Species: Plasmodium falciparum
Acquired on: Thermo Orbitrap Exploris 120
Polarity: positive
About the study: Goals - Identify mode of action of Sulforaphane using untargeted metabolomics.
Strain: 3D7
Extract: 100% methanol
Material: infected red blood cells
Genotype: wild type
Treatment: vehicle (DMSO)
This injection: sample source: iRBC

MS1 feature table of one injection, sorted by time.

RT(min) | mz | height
10.99 | 798.241 | 6.2e5
10.99 | 265.886 | 4.3e5
10.99 | 184.049 | 3.7e5
11.01 | 316.151 | 2.3e6
11.01 | 513.139 | 1.3e6
11.01 | 396.157 | 5.4e5
11.01 | 613.296 | 5.4e5
11.01 | 626.233 | 3.2e5
11.01 | 760.221 | 2.9e5
11.01 | 285.690 | 2.6e5
11.01 | 527.238 | 2.6e5
11.01 | 387.241 | 2.5e5
11.02 | 304.162 | 8.2e5
11.02 | 217.129 | 6.2e5
11.02 | 229.182 | 2.5e5
11.04 | 306.130 | 1.1e6
11.04 | 499.217 | 1.0e6
11.04 | 799.243 | 7.0e5
11.04 | 855.475 | 3.6e5
11.04 | 696.205 | 2.9e5
11.04 | 174.087 | 2.7e5
11.05 | 476.329 | 1.1e6
11.05 | 499.405 | 9.9e5
11.05 | 343.307 | 2.3e5
11.07 | 184.089 | 1.1e6
11.07 | 74.060 | 9.3e5
11.07 | 462.851 | 5.4e5
11.07 | 674.224 | 4.2e5
11.07 | 857.289 | 3.9e5
11.07 | 319.272 | 2.4e5
11.07 | 491.300 | 2.4e5
11.08 | 760.424 | 6.8e5
11.08 | 384.115 | 5.8e5
11.08 | 300.265 | 2.8e5
11.10 | 132.073 | 1.3e6
11.10 | 132.063 | 2.4e5
11.11 | 578.227 | 1.7e6
11.11 | 203.081 | 9.9e5
11.11 | 733.271 | 8.8e5
11.11 | 397.157 | 6.5e5
